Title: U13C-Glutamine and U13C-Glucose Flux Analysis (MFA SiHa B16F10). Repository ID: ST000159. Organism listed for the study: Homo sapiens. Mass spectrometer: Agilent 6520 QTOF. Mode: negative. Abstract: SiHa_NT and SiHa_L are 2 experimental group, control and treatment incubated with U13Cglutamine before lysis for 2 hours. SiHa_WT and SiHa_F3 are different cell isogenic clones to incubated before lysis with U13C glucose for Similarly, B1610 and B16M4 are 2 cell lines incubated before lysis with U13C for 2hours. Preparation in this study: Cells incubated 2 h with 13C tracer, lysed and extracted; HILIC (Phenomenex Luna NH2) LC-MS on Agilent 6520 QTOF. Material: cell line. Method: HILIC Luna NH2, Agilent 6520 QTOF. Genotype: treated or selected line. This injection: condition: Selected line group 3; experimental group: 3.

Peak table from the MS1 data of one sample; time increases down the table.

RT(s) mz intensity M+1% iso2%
1280 449.290 1.4e3 - -
1280 168.964 1.3e3 - -
1281 348.858 2.4e3 - -
1281 492.798 1.5e3 - -
1281 551.812 1.4e3 - -
1282 550.762 1.8e3 - -
1282 177.038 1.4e3 - -
1282 252.869 1.3e3 - -
1282 309.084 1.2e3 - -
1283 249.020 1.4e3 - -
1284 196.906 3.2e3 - -
1285 332.868 1.3e3 - -
1286 486.669 1.9e3 - -
1287 996.009 4.4e3 26 -
1287 880.021 4.3e3 20 -
1287 1031.979 3.3e3 - -
1287 1158.098 3.3e3 - -
1287 1033.986 3.3e3 - -
1287 413.856 3.2e3 - -
1287 237.090 3.0e3 - -
1287 255.233 3.0e3 - -
1287 1186.151 2.4e3 - -
1287 1015.991 2.2e3 - -
1287 855.978 1.9e3 - -
1287 283.264 1.8e3 - -
1287 368.806 1.7e3 - -
1287 1133.981 1.3e3 - -
1287 606.001 1.3e3 - -
1288 286.912 2.8e3 - -
1288 1030.012 2.8e3 32 -
1288 308.837 2.6e3 17 -
1288 211.913 1.6e3 - -
1288 248.970 1.3e3 - -
1289 261.063 2.9e3 - -
1289 220.885 1.2e3 - -
1290 408.826 1.7e3 - -
1290 196.992 1.1e3 - -
1292 308.080 2.8e3 - -
1292 308.840 1.9e3 - -
1292 356.848 1.3e3 - -
1293 285.047 1.7e3 - -
1293 272.935 1.5e3 - -
1293 216.913 1.2e3 - -
1294 350.856 1.6e3 - -
1294 193.054 1.4e3 - -
1295 195.030 1.7e3 - -
1295 276.929 1.7e3 - -
1295 198.954 1.5e3 - -
1295 312.836 1.4e3 - -
1299 413.859 4.1e3 - -
1299 195.032 1.6e3 - -
1299 208.071 1.3e3 - -
1300 176.928 2.8e3 - -
1300 543.954 1.2e3 - -
1300 330.995 1.2e3 - -
1301 177.036 1.4e3 - -
1301 272.092 1.3e3 - -
1302 408.830 2.1e3 - -
1302 595.808 1.6e3 - -
1302 522.981 1.1e3 - -
1303 543.958 1.5e3 - -
1303 597.890 1.2e3 - -
1304 447.033 1.6e3 - -
1305 408.821 1.9e3 - -
1306 270.930 3.3e3 - -
1306 559.937 2.2e3 - -
1306 174.058 1.9e3 - -
1306 254.960 1.5e3 - -
1307 254.905 2.6e3 - -
1307 491.802 1.5e3 - -
1307 581.935 1.4e3 - -
1308 581.812 1.3e3 55 -
1309 526.998 3.0e3 41 17
1310 442.016 4.4e3 19 -
1310 275.880 2.0e3 - -
1311 296.884 1.3e3 - -
1311 699.792 1.3e3 - -
1311 177.034 1.2e3 - -
1312 597.830 1.5e3 - -
1313 314.886 2.0e3 - -
1313 176.980 1.6e3 - -
1313 957.978 1.3e3 - -
1313 486.799 1.2e3 - -
1315 999.930 1.4e3 - -
1316 516.816 1.5e3 - -
1316 358.883 1.4e3 - -
1316 252.868 1.2e3 - -
1317 265.007 1.3e3 - -
1318 604.812 1.3e3 - -
1318 177.036 1.3e3 - -
1319 192.069 1.4e3 - -
1319 491.799 1.4e3 - -
1320 211.915 1.5e3 - -
1320 196.993 1.2e3 - -
1321 408.824 2.0e3 - -
1321 332.874 1.8e3 - -
1321 211.913 1.4e3 - -
1321 551.811 1.3e3 - -
1322 286.912 1.8e3 - -
1322 390.815 1.6e3 - -
1324 434.971 1.7e3 - -
1324 198.953 1.6e3 - -
1325 373.863 1.4e3 - -
1326 492.797 1.5e3 - -
1326 491.803 1.5e3 - -
1327 492.803 1.4e3 - -
1327 438.886 1.3e3 - -
1328 270.931 2.8e3 - -
1329 285.048 2.2e3 - -
1330 350.912 1.6e3 - -
1330 561.824 1.3e3 - -
1330 630.794 1.2e3 - -
1332 340.896 1.9e3 - -
1332 551.194 1.5e3 57 -
1332 699.797 1.4e3 - -
1333 551.703 1.3e3 - -
1334 674.794 1.3e3 - -
1334 438.889 1.2e3 - -
1335 551.811 1.3e3 - -
1335 434.833 1.2e3 - -
1338 354.856 3.4e3 - -
1338 390.816 1.5e3 - -
1338 538.804 1.2e3 - -
1342 176.981 1.5e3 - -
1342 188.903 1.3e3 - -
1343 271.880 1.8e3 - -
1344 880.023 1.2e3 - -
1345 726.796 1.2e3 - -
1345 598.827 1.2e3 - -
1345 614.783 1.1e3 - -
1346 276.926 1.4e3 - -
1346 450.799 1.2e3 - -
1346 736.768 1.1e3 - -
1347 312.839 1.6e3 - -
1348 492.801 1.4e3 - -
1351 150.941 1.5e3 - -
1351 443.869 1.3e3 - -
1351 512.807 1.2e3 55 -
1352 272.882 3.6e3 - -
1352 521.847 1.7e3 - -
1352 308.839 1.4e3 - -
1354 501.839 4.5e3 - -
1354 177.038 1.4e3 - -
1355 491.797 1.2e3 - -
1356 308.836 1.3e3 - -
1356 356.844 1.1e3 - -
1357 312.837 1.7e3 - -
1357 417.875 1.3e3 - -
1357 296.879 1.2e3 - -
1358 340.895 2.0e3 - -
1359 254.958 1.9e3 - -
1360 198.957 1.5e3 - -
1360 512.796 1.3e3 - -
1360 698.758 1.2e3 - -
1360 196.992 1.2e3 - -
1361 272.931 1.4e3 - -
1361 208.069 1.2e3 - -
1362 621.825 2.7e3 - -
1362 551.813 1.5e3 - -
1362 177.035 1.3e3 - -
1362 672.753 1.2e3 - -
1363 595.808 2.1e3 - -
1364 348.857 2.8e3 - -
1364 438.885 1.3e3 - -
1364 449.290 1.3e3 - -
1365 400.861 2.0e3 - -
1365 390.815 1.7e3 - -
1365 296.882 1.2e3 - -
1366 701.804 1.6e3 - -
1366 483.886 1.3e3 - -
1366 150.942 1.2e3 - -
1367 314.882 2.7e3 - -
1367 174.059 2.0e3 - -
1367 559.809 1.7e3 - -
1367 264.010 1.5e3 - -
1367 193.055 1.4e3 - -
1368 538.943 1.2e3 - -
1369 259.921 4.4e3 - -
1369 212.912 2.6e3 - -
1369 276.880 2.5e3 - -
1369 275.107 1.4e3 - -
1369 285.096 1.4e3 - -
1370 358.879 2.2e3 - -
1370 701.798 2.0e3 - -
1370 551.806 1.3e3 - -
1372 641.779 1.3e3 - -
1372 373.862 1.3e3 - -
1372 390.862 1.2e3 - -
1373 314.880 2.8e3 - -
1374 339.897 4.0e3 - -
1374 379.909 3.4e3 - -
1374 275.106 1.3e3 - -
1375 176.932 2.6e3 - -
1375 356.994 2.2e3 - -
1375 434.835 1.4e3 - -
1376 554.816 2.1e3 - -
1376 276.929 1.9e3 - -
1376 177.039 1.6e3 - -
1376 196.995 1.2e3 - -
1377 459.830 1.7e3 - -
